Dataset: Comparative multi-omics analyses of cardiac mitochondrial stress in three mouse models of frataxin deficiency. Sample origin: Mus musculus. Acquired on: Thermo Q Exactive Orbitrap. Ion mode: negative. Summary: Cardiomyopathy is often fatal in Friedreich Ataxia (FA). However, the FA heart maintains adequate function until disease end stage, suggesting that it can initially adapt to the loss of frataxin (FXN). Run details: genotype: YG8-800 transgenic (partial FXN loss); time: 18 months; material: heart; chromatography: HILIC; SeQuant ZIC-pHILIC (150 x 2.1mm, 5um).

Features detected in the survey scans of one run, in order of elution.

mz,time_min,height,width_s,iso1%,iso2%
237.989,12.59,7.1e4,16,-,-
218.013,12.59,3.8e4,6,-,-
743.897,12.59,3.7e4,6,-,-
177.032,12.59,3.2e4,30,-,-
334.934,12.59,2.9e4,11,-,-
229.012,12.61,3.8e5,15,-,-
96.963,12.61,7.3e4,10,-,-
444.033,12.61,6.6e4,44,-,-
117.028,12.61,6.4e4,7,-,-
193.017,12.61,5.6e4,10,-,-
706.812,12.61,4.5e4,26,-,-
163.040,12.61,4.0e4,75,-,-
274.913,12.61,3.5e4,10,-,-
178.973,12.63,4.0e5,42,-,-
122.025,12.63,2.4e5,19,-,-
236.957,12.63,1.1e5,30,-,-
273.038,12.63,5.5e4,16,-,-
424.966,12.63,4.2e4,9,-,-
199.022,12.63,4.1e4,4,-,-
640.971,12.63,3.9e4,6,-,-
158.925,12.65,2.9e5,14,-,-
245.006,12.65,9.2e4,16,-,-
392.904,12.65,6.7e4,16,-,-
132.946,12.67,3.8e5,16,-,-
216.928,12.67,3.8e5,42,-,-
586.854,12.67,2.4e5,15,-,-
298.069,12.67,2.2e5,14,-,-
198.918,12.67,1.0e5,39,-,-
308.057,12.67,9.5e4,42,-,-
236.978,12.67,8.3e4,10,-,-
397.889,12.67,6.2e4,15,-,-
316.868,12.67,5.2e4,7,-,-
396.046,12.67,3.9e4,10,-,-
156.991,12.69,3.0e5,22,-,-
96.973,12.69,3.0e5,10,-,-
116.985,12.69,2.6e5,10,-,-
420.021,12.69,2.2e5,11,-,-
96.944,12.69,1.9e5,10,-,-
96.974,12.69,1.4e5,10,-,-
684.830,12.69,1.1e5,12,-,-
